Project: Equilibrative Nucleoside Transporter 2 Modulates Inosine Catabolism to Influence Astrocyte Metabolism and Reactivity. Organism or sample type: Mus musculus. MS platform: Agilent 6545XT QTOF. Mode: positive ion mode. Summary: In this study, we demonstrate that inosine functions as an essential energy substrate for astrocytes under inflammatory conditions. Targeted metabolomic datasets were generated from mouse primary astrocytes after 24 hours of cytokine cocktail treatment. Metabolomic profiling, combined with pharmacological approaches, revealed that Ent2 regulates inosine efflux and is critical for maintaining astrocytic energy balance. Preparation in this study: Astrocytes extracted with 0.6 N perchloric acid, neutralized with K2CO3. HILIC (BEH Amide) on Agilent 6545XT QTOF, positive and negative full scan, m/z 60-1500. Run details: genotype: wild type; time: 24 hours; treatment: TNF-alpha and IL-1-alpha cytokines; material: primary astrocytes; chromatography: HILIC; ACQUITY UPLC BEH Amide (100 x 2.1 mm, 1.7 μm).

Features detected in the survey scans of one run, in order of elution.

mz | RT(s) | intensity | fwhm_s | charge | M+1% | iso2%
1023.102 | 183 | 4.4e2 | 2 | - | - | -
751.093 | 183 | 4.3e2 | 2 | - | - | -
81.913 | 183 | 3.3e2 | 6 | - | - | -
183.059 | 183 | 3.1e2 | 6 | - | - | -
485.430 | 183 | 2.8e2 | 6 | - | - | -
83.911 | 183 | 1.2e3 | 22 | - | - | -
273.017 | 184 | 9.4e2 | 6 | - | - | -
545.028 | 184 | 6.7e2 | 8 | - | - | -
817.037 | 184 | 4.1e2 | 6 | - | - | -
186.160 | 184 | 1.1e3 | 5 | - | - | -
271.158 | 185 | 1.2e3 | 9 | - | - | -
186.088 | 185 | 8.2e2 | 7 | - | - | -
129.102 | 185 | 7.2e2 | 20 | - | - | -
316.981 | 185 | 1.2e3 | 3 | - | - | -
463.977 | 185 | 4.8e2 | 2 | - | - | -
332.956 | 185 | 4.8e2 | 3 | - | - | -
112.076 | 186 | 1.3e3 | 7 | - | - | -
123.055 | 186 | 1.1e3 | 6 | - | - | -
163.969 | 186 | 7.0e2 | 2 | - | - | -
95.061 | 186 | 6.7e2 | 19 | - | - | -
328.223 | 186 | 3.3e2 | 5 | - | - | -
248.149 | 186 | 7.2e2 | 9 | - | - | -
99.099 | 186 | 6.6e2 | 13 | - | - | -
93.057 | 186 | 6.2e2 | 11 | - | - | -
98.060 | 187 | 6.2e2 | 10 | - | - | -
202.101 | 187 | 5.7e2 | 4 | - | - | -
78.034 | 187 | 4.1e2 | 10 | - | - | -
304.169 | 187 | 3.7e2 | 4 | - | - | -
245.971 | 187 | 3.4e2 | 3 | - | - | -
121.102 | 187 | 3.6e2 | 10 | - | - | -
103.123 | 187 | 2.8e2 | 4 | - | - | -
140.002 | 187 | 2.5e2 | 7 | - | - | -
158.996 | 188 | 5.2e2 | 11 | - | - | -
156.077 | 188 | 2.9e2 | 3 | - | - | -
237.196 | 188 | 2.8e2 | 5 | - | - | -
130.159 | 188 | 1.1e3 | 20 | - | - | -
172.181 | 188 | 1.1e3 | 13 | - | - | -
153.138 | 188 | 7.8e2 | 20 | - | - | -
239.223 | 188 | 4.7e2 | 19 | - | - | -
115.076 | 188 | 2.7e2 | 5 | - | - | -
82.065 | 189 | 1.3e3 | 21 | - | - | -
204.132 | 189 | 6.8e2 | 7 | - | - | -
164.127 | 189 | 4.4e2 | 10 | - | - | -
198.087 | 189 | 4.0e2 | 3 | - | - | -
82.914 | 189 | 3.3e2 | 7 | - | - | -
121.040 | 189 | 3.0e2 | 7 | - | - | -
158.092 | 189 | 1.3e3 | 8 | - | - | -
157.169 | 189 | 6.9e2 | 11 | - | - | -
101.008 | 189 | 5.3e2 | 10 | - | - | -
79.054 | 189 | 4.6e2 | 6 | - | - | -
93.070 | 189 | 4.5e2 | 19 | - | - | -
56.049 | 189 | 2.8e2 | 6 | - | - | -
130.086 | 189 | 2.6e2 | 4 | - | - | -
124.025 | 190 | 1.4e3 | 10 | - | - | -
82.998 | 190 | 1.3e3 | 12 | - | - | -
152.071 | 190 | 5.2e2 | 9 | - | - | -
100.076 | 190 | 5.1e2 | 18 | - | - | -
186.197 | 190 | 4.6e2 | 10 | - | - | -
155.070 | 190 | 3.8e2 | 3 | - | - | -
153.091 | 190 | 3.4e2 | 4 | - | - | -
131.053 | 190 | 3.1e2 | 3 | - | - | -
127.075 | 190 | 3.0e2 | 7 | - | - | -
251.982 | 190 | 2.9e2 | 5 | - | - | -
292.125 | 190 | 2.7e2 | 4 | - | - | -
140.126 | 190 | 6.8e2 | 19 | - | - | -
77.038 | 190 | 5.9e2 | 9 | - | - | -
167.107 | 190 | 5.7e2 | 9 | - | - | -
261.174 | 190 | 5.2e2 | 19 | - | - | -
109.101 | 190 | 3.5e2 | 8 | - | - | -
205.060 | 190 | 3.0e2 | 4 | - | - | -
189.086 | 190 | 3.0e2 | 5 | - | - | -
96.080 | 191 | 1.3e3 | 21 | - | - | -
109.076 | 191 | 1.3e3 | 7 | - | - | -
184.180 | 191 | 5.2e2 | 19 | - | - | -
229.155 | 191 | 4.2e2 | 19 | - | - | -
113.060 | 191 | 3.8e2 | 3 | - | - | -
217.118 | 191 | 3.6e2 | 2 | - | - | -
169.087 | 191 | 3.0e2 | 5 | - | - | -
160.034 | 191 | 2.6e2 | 3 | - | - | -
194.117 | 191 | 1.1e3 | 15 | - | - | -
103.955 | 191 | 1.1e3 | 11 | - | - | -
103.086 | 191 | 6.8e2 | 6 | - | - | -
81.070 | 191 | 6.3e2 | 11 | - | - | -
124.076 | 191 | 5.4e2 | 6 | - | - | -
126.103 | 191 | 5.3e2 | 6 | - | - | -
122.096 | 191 | 4.8e2 | 18 | - | - | -
125.071 | 191 | 4.5e2 | 10 | - | - | -
149.024 | 191 | 4.2e2 | 7 | - | - | -
225.206 | 191 | 3.6e2 | 10 | - | - | -
194.102 | 192 | 1.3e3 | 7 | - | - | -
143.154 | 192 | 9.6e2 | 14 | - | - | -
139.050 | 192 | 6.4e2 | 9 | - | - | -
236.149 | 192 | 6.0e2 | 4 | - | - | -
143.019 | 192 | 4.5e2 | 8 | - | - | -
147.077 | 192 | 4.3e2 | 5 | - | - | -
229.229 | 192 | 3.5e2 | 10 | - | - | -
169.133 | 192 | 3.3e2 | 3 | - | - | -
234.917 | 192 | 3.1e2 | 7 | - | - | -
97.065 | 192 | 7.9e2 | 9 | - | - | -
335.105 | 192 | 7.9e2 | 4 | - | - | -
75.092 | 192 | 6.5e2 | 14 | - | - | -
108.080 | 192 | 5.6e2 | 19 | - | - | -
105.954 | 192 | 4.9e2 | 18 | - | - | -
128.070 | 192 | 4.5e2 | 10 | - | - | -
421.328 | 192 | 4.0e2 | 8 | - | - | -
427.377 | 192 | 3.6e2 | 8 | - | - | -
95.086 | 193 | 5.3e2 | 10 | - | - | -
262.981 | 193 | 5.0e2 | 7 | - | - | -
268.090 | 193 | 4.5e2 | 7 | - | - | -
114.066 | 193 | 4.0e2 | 7 | - | - | -
99.044 | 193 | 3.9e2 | 7 | - | - | -
393.286 | 193 | 2.7e2 | 2 | - | - | -
187.108 | 193 | 1.0e3 | 3 | - | - | -
123.081 | 193 | 7.3e2 | 9 | - | - | -
246.108 | 193 | 6.7e2 | 8 | - | - | -
201.101 | 193 | 5.6e2 | 11 | - | - | -
288.289 | 193 | 3.4e2 | 18 | - | - | -
223.977 | 194 | 5.8e2 | 9 | - | - | -
399.347 | 194 | 4.8e2 | 9 | - | - | -
91.054 | 194 | 4.3e2 | 9 | - | - | -
100.040 | 194 | 4.0e2 | 4 | - | - | -
250.891 | 194 | 3.9e2 | 5 | - | - | -
169.097 | 194 | 4.5e2 | 3 | - | - | -
124.086 | 194 | 3.9e2 | 6 | - | - | -
214.154 | 195 | 8.4e2 | 3 | - | - | -
298.813 | 195 | 1.1e3 | 2 | - | - | -
354.778 | 195 | 8.0e2 | 2 | - | - | -
256.249 | 195 | 4.3e2 | 11 | - | - | -
372.751 | 196 | 1.3e3 | 2 | - | - | -
316.784 | 196 | 1.2e3 | 2 | - | - | -
454.697 | 196 | 9.9e2 | 2 | - | - | -
180.872 | 197 | 1.1e3 | 4 | - | - | -
610.714 | 197 | 9.6e2 | 2 | - | - | -
528.768 | 197 | 9.0e2 | 2 | - | - | -
332.816 | 197 | 6.0e2 | 2 | - | - | -
706.693 | 197 | 1.2e3 | 3 | 1 | 51 | 87
624.748 | 197 | 1.1e3 | 3 | - | - | -
316.919 | 197 | 7.6e2 | 3 | - | - | -
626.745 | 197 | 6.6e2 | 2 | - | - | -
757.676 | 197 | 5.8e2 | 2 | - | - | -
218.943 | 197 | 4.0e2 | 2 | - | - | -
584.812 | 198 | 1.4e3 | 5 | - | - | -
804.669 | 198 | 1.3e3 | 3 | 1 | 53 | -
904.642 | 198 | 1.1e3 | 3 | 1 | 45 | -
768.729 | 198 | 1.1e3 | 5 | - | - | -
1002.620 | 198 | 9.0e2 | 3 | - | - | -
670.752 | 198 | 8.8e2 | 5 | - | - | -
902.646 | 198 | 8.0e2 | 3 | 1 | 71 | -
488.834 | 198 | 7.8e2 | 4 | - | - | -
722.725 | 198 | 7.7e2 | 3 | - | - | -
756.680 | 198 | 6.9e2 | 2 | - | - | -
785.702 | 198 | 6.1e2 | 3 | 1 | 79 | -
854.654 | 198 | 5.1e2 | 2 | - | - | -
953.632 | 198 | 5.0e2 | 2 | - | - | -
388.860 | 198 | 4.8e2 | 2 | - | - | -
952.631 | 198 | 4.8e2 | 2 | - | - | -
724.723 | 198 | 3.8e2 | 2 | - | - | -
833.691 | 198 | 3.6e2 | 2 | - | - | -
610.849 | 198 | 3.5e2 | 2 | - | - | -
918.677 | 198 | 3.4e2 | 2 | - | - | -
474.801 | 198 | 3.3e2 | 2 | - | - | -
512.873 | 198 | 3.3e2 | 2 | - | - | -
1100.595 | 198 | 1.4e3 | 3 | 1 | 36 | 45
292.881 | 198 | 8.5e2 | 4 | - | - | -
1098.600 | 198 | 8.1e2 | 4 | 1 | 58 | -
586.811 | 198 | 7.2e2 | 4 | - | - | -
883.677 | 198 | 6.5e2 | 3 | 1 | 74 | -
1000.623 | 198 | 6.0e2 | 3 | 1 | 58 | -
834.689 | 198 | 5.7e2 | 2 | 1 | 70 | -
814.722 | 198 | 5.3e2 | 4 | 1 | 64 | -
1198.573 | 198 | 5.2e2 | 3 | - | - | -
572.778 | 198 | 5.1e2 | 3 | - | - | -
784.703 | 198 | 5.0e2 | 3 | - | - | -
735.712 | 198 | 4.0e2 | 2 | - | - | -
983.652 | 198 | 3.0e2 | 2 | - | - | -
964.683 | 199 | 1.1e3 | 5 | - | - | -
1062.657 | 199 | 8.9e2 | 6 | - | - | -
932.665 | 199 | 8.4e2 | 4 | 1 | 61 | -
866.707 | 199 | 7.1e2 | 6 | - | - | -
912.699 | 199 | 6.3e2 | 7 | 1 | 75 | -
981.654 | 199 | 5.2e2 | 4 | - | - | -
931.669 | 199 | 3.7e2 | 3 | - | - | -
882.679 | 199 | 3.2e2 | 3 | - | - | -
1079.631 | 199 | 3.1e2 | 3 | - | - | -
913.201 | 199 | 3.1e2 | 3 | 2 | 155 | -
1177.609 | 199 | 3.4e2 | 2 | 1 | 75 | -
1030.645 | 199 | 3.3e2 | 4 | - | - | -
1196.575 | 199 | 3.2e2 | 2 | - | - | -
1256.615 | 200 | 7.0e2 | 11 | - | - | -
1010.676 | 200 | 4.9e2 | 8 | 1 | 86 | -
962.188 | 200 | 4.0e2 | 4 | - | - | -
1258.610 | 200 | 3.8e2 | 4 | - | - | -
1128.618 | 200 | 3.3e2 | 3 | 1 | 98 | -
1354.591 | 200 | 3.2e2 | 7 | - | - | -
1108.653 | 200 | 3.2e2 | 5 | 1 | 102 | -
725.802 | 200 | 1.0e3 | 19 | - | - | -
1254.618 | 200 | 5.1e2 | 14 | - | - | -
140.937 | 200 | 5.0e2 | 22 | - | - | -
911.700 | 201 | 3.8e2 | 6 | - | - | -
631.823 | 201 | 4.7e2 | 20 | - | - | -
1061.663 | 201 | 4.3e2 | 8 | - | - | -
727.801 | 202 | 6.1e2 | 21 | - | - | -
632.818 | 202 | 3.6e2 | 17 | - | - | -
1187.658 | 202 | 2.4e2 | 2 | - | - | -
924.750 | 202 | 1.0e3 | 21 | - | - | -
238.913 | 202 | 7.7e2 | 24 | - | - | -
1021.730 | 202 | 4.5e2 | 21 | - | - | -
1452.567 | 202 | 3.2e2 | 8 | - | - | -
826.774 | 203 | 1.0e3 | 22 | - | - | -
1137.672 | 203 | 3.0e2 | 6 | - | - | -
531.848 | 203 | 1.3e3 | 22 | - | - | -
728.797 | 203 | 1.0e3 | 21 | - | - | -
1022.726 | 204 | 6.4e2 | 21 | - | - | -
1117.706 | 204 | 5.9e2 | 20 | - | - | -
431.873 | 205 | 7.6e2 | 22 | - | - | -
1138.671 | 206 | 3.2e2 | 11 | - | - | -
1116.706 | 207 | 1.3e3 | 21 | - | - | -
1166.692 | 208 | 3.7e2 | 15 | - | - | -
1217.681 | 209 | 3.8e2 | 15 | 1 | 94 | -
1412.634 | 210 | 4.1e2 | 17 | - | - | -
1216.681 | 212 | 8.2e2 | 19 | - | - | -
1120.702 | 212 | 4.6e2 | 20 | - | - | -
1214.682 | 212 | 7.3e2 | 19 | - | - | -
1314.656 | 213 | 3.8e2 | 16 | - | - | -
1119.705 | 214 | 4.5e2 | 19 | - | - | -
1215.682 | 215 | 4.2e2 | 19 | - | - | -
1167.692 | 216 | 3.6e2 | 16 | - | - | -
1102.729 | 220 | 3.7e2 | 3 | - | - | -
1198.706 | 220 | 3.0e2 | 3 | - | - | -
1100.731 | 221 | 4.7e2 | 4 | - | - | -
1200.707 | 221 | 2.8e2 | 2 | - | - | -
904.779 | 222 | 1.2e3 | 4 | - | - | -
1002.755 | 222 | 8.4e2 | 4 | - | - | -
906.778 | 222 | 7.2e2 | 3 | - | - | -
1004.753 | 222 | 6.7e2 | 4 | - | - | -
710.824 | 222 | 9.2e2 | 4 | - | - | -
1084.758 | 222 | 2.8e2 | 2 | - | - | -
792.827 | 223 | 8.6e2 | 2 | - | - | -
888.805 | 223 | 7.9e2 | 2 | - | - | -
986.782 | 223 | 6.8e2 | 2 | - | - | -
890.803 | 223 | 5.1e2 | 2 | - | - | -
498.897 | 223 | 1.3e3 | 1 | - | - | -
596.874 | 223 | 1.3e3 | 2 | - | - | -
160.901 | 224 | 1.3e3 | 2 | - | - | -
1038.971 | 224 | 9.8e2 | 2 | - | - | -
1022.996 | 225 | 1.3e3 | 4 | - | - | -
1187.000 | 225 | 6.8e2 | 3 | - | - | -
1106.000 | 225 | 3.2e2 | 2 | - | - | -
899.992 | 225 | 3.2e2 | 2 | - | - | -
966.019 | 226 | 3.7e2 | 2 | - | - | -
1194.989 | 226 | 3.1e2 | 2 | - | - | -
933.006 | 226 | 4.0e2 | 2 | - | - | -
1253.027 | 226 | 3.2e2 | 2 | - | - | -
1171.027 | 227 | 1.1e3 | 3 | - | - | -
1104.999 | 227 | 1.0e3 | 3 | - | - | -
1030.983 | 227 | 5.0e2 | 3 | - | - | -
948.981 | 227 | 1.3e3 | 3 | 1 | 33 | -
882.951 | 227 | 1.3e3 | 2 | - | - | -
964.954 | 227 | 1.3e3 | 2 | - | - | -
866.977 | 227 | 1.2e3 | 3 | - | - | -
1128.959 | 227 | 5.2e2 | 3 | - | - | -
957.968 | 227 | 4.1e2 | 4 | - | - | -
1023.997 | 227 | 4.1e2 | 3 | - | - | -
898.925 | 228 | 1.1e3 | 2 | - | - | -
816.923 | 228 | 1.0e3 | 2 | - | - | -
890.939 | 228 | 1.0e3 | 2 | - | - | -
824.910 | 228 | 9.5e2 | 2 | - | - | -
906.912 | 228 | 8.5e2 | 2 | - | - | -
980.929 | 228 | 7.4e2 | 2 | - | - | -
374.962 | 228 | 6.6e2 | 3 | - | - | -
204.967 | 228 | 5.2e2 | 2 | - | - | -
734.920 | 228 | 1.3e3 | 2 | - | - | -
652.917 | 228 | 1.3e3 | 3 | - | - | -
578.902 | 228 | 1.1e3 | 3 | - | - | -
742.907 | 228 | 1.1e3 | 2 | - | - | -
660.905 | 228 | 9.7e2 | 3 | - | - | -
390.936 | 228 | 8.7e2 | 3 | - | - | -
220.941 | 228 | 7.6e2 | 4 | - | - | -
832.897 | 228 | 7.4e2 | 2 | - | - | -
914.899 | 228 | 7.4e2 | 2 | - | - | -
766.869 | 228 | 6.9e2 | 2 | - | - | -
548.952 | 228 | 5.4e2 | 2 | - | - | -
930.873 | 228 | 4.6e2 | 2 | - | - | -
234.917 | 229 | 1.2e3 | 4 | - | - | -
496.899 | 229 | 1.2e3 | 3 | - | - | -
398.922 | 229 | 1.1e3 | 3 | - | - | -
586.889 | 229 | 1.0e3 | 3 | - | - | -
668.892 | 229 | 9.6e2 | 2 | - | - | -
676.878 | 229 | 9.5e2 | 2 | - | - | -
750.894 | 229 | 9.0e2 | 2 | - | - | -
758.881 | 229 | 6.9e2 | 2 | - | - | -
684.865 | 229 | 5.7e2 | 2 | - | - | -
242.961 | 229 | 5.7e2 | 3 | - | - | -
406.909 | 229 | 5.5e2 | 3 | - | - | -
84.964 | 229 | 4.8e2 | 5 | - | - | -
512.931 | 229 | 4.6e2 | 2 | - | - | -
856.857 | 229 | 4.6e2 | 2 | - | - | -
700.839 | 229 | 3.4e2 | 2 | - | - | -
250.949 | 229 | 3.3e2 | 2 | - | - | -
504.886 | 229 | 1.0e3 | 3 | - | - | -
594.876 | 229 | 7.5e2 | 3 | - | - | -
430.928 | 229 | 6.8e2 | 3 | - | - | -
326.905 | 229 | 6.5e2 | 4 | - | - | -
266.922 | 229 | 6.5e2 | 4 | - | - | -
528.904 | 229 | 6.1e2 | 2 | - | - | -
318.918 | 229 | 5.9e2 | 3 | - | - | -
708.827 | 229 | 5.7e2 | 2 | - | - | -
618.836 | 229 | 4.3e2 | 2 | - | - | -
626.824 | 229 | 4.1e2 | 3 | - | - | -
454.889 | 229 | 3.2e2 | 2 | - | - | -
568.839 | 229 | 2.8e2 | 2 | - | - | -
146.926 | 230 | 1.1e3 | 6 | - | - | -
430.871 | 230 | 9.4e2 | 3 | - | - | -
414.896 | 230 | 9.2e2 | 3 | - | - | -
512.874 | 230 | 8.6e2 | 3 | - | - | -
528.847 | 230 | 8.2e2 | 4 | - | - | -
602.863 | 230 | 7.2e2 | 3 | - | - | -
610.849 | 230 | 6.4e2 | 3 | - | - | -
446.902 | 230 | 6.1e2 | 4 | - | - | -
544.878 | 230 | 4.7e2 | 2 | - | - | -
520.860 | 230 | 4.2e2 | 3 | - | - | -
478.849 | 230 | 3.2e2 | 3 | - | - | -
642.797 | 230 | 2.9e2 | 2 | - | - | -
340.881 | 230 | 1.2e3 | 5 | - | - | -
282.896 | 230 | 6.5e2 | 5 | - | - | -
470.862 | 230 | 5.9e2 | 3 | - | - | -
544.820 | 230 | 5.7e2 | 3 | - | - | -
462.876 | 230 | 5.5e2 | 4 | - | - | -
486.836 | 230 | 4.5e2 | 4 | - | - | -
274.909 | 230 | 3.8e2 | 2 | - | - | -
536.834 | 230 | 3.8e2 | 2 | - | - | -
560.852 | 230 | 3.7e2 | 2 | - | - | -
552.807 | 230 | 3.0e2 | 3 | - | - | -
342.879 | 230 | 2.9e2 | 2 | - | - | -
348.868 | 231 | 1.3e3 | 5 | - | - | -
446.845 | 231 | 7.3e2 | 4 | - | - | -
96.928 | 231 | 6.2e2 | 7 | - | - | -
375.098 | 231 | 5.6e2 | 2 | - | - | -
388.860 | 231 | 5.5e2 | 4 | - | - | -
290.883 | 231 | 5.3e2 | 6 | - | - | -
356.855 | 231 | 3.8e2 | 4 | - | - | -
364.899 | 231 | 3.4e2 | 2 | - | - | -
366.841 | 231 | 3.2e2 | 3 | - | - | -
634.811 | 231 | 2.8e2 | 2 | - | - | -
250.891 | 231 | 7.3e2 | 7 | - | - | -
462.817 | 231 | 6.2e2 | 4 | - | - | -
404.834 | 231 | 5.4e2 | 6 | - | - | -
502.810 | 231 | 4.4e2 | 2 | - | - | -
364.842 | 232 | 1.3e3 | 6 | - | - | -
306.857 | 232 | 1.3e3 | 6 | - | - | -
380.816 | 232 | 7.5e2 | 6 | - | - | -
298.870 | 232 | 4.6e2 | 2 | - | - | -
478.793 | 232 | 3.2e2 | 2 | - | - | -
437.302 | 232 | 3.2e2 | 2 | - | - | -
372.829 | 232 | 5.8e2 | 7 | - | - | -
420.807 | 232 | 4.8e2 | 4 | - | - | -
494.765 | 232 | 4.4e2 | 2 | - | - | -
470.805 | 232 | 3.9e2 | 3 | - | - | -
412.821 | 232 | 2.9e2 | 4 | - | - | -
486.779 | 233 | 4.4e2 | 4 | - | - | -
428.795 | 233 | 4.4e2 | 6 | - | - | -
502.753 | 233 | 3.0e2 | 3 | - | - | -
406.775 | 234 | 4.4e2 | 8 | - | - | -
324.830 | 234 | 3.3e2 | 4 | - | - | -
229.155 | 234 | 2.6e2 | 2 | - | - | -
404.777 | 234 | 1.3e3 | 9 | - | - | -
510.740 | 234 | 4.4e2 | 6 | - | - | -
284.837 | 234 | 3.6e2 | 8 | - | - | -
322.831 | 235 | 1.3e3 | 9 | - | - | -
526.714 | 235 | 5.4e2 | 7 | - | - | -
444.768 | 235 | 5.3e2 | 8 | - | - | -
542.688 | 235 | 3.6e2 | 7 | - | - | -
338.805 | 235 | 1.3e3 | 14 | - | - | -
388.803 | 235 | 9.6e2 | 8 | - | - | -
422.749 | 236 | 4.1e2 | 13 | - | - | -
300.811 | 236 | 3.3e2 | 11 | - | - | -
157.170 | 236 | 3.2e2 | 6 | - | - | -
420.750 | 236 | 9.1e2 | 19 | - | - | -
460.743 | 236 | 5.8e2 | 9 | - | - | -
96.068 | 236 | 5.0e2 | 7 | - | - | -
340.803 | 237 | 4.4e2 | 8 | - | - | -
170.092 | 238 | 5.5e2 | 8 | - | - | -
241.154 | 238 | 5.0e2 | 5 | - | - | -
366.907 | 238 | 3.7e2 | 5 | - | - | -
476.716 | 238 | 3.8e2 | 16 | - | - | -
207.014 | 238 | 3.8e2 | 5 | - | - | -
191.040 | 239 | 3.7e2 | 4 | - | - | -
244.969 | 239 | 5.6e2 | 6 | - | - | -
222.987 | 239 | 4.3e2 | 5 | - | - | -
225.132 | 239 | 3.3e2 | 9 | - | - | -
298.813 | 240 | 1.1e3 | 37 | - | - | -
85.028 | 240 | 5.1e2 | 4 | - | - | -
184.180 | 240 | 4.4e2 | 8 | - | - | -
165.054 | 240 | 3.9e2 | 29 | - | - | -
56.049 | 241 | 1.2e3 | 6 | - | - | -
156.102 | 241 | 5.9e2 | 4 | - | - | -
147.077 | 241 | 5.2e2 | 4 | - | - | -
98.975 | 241 | 4.1e2 | 6 | - | - | -
90.055 | 241 | 3.7e2 | 3 | - | - | -
159.168 | 241 | 3.5e2 | 7 | - | - | -
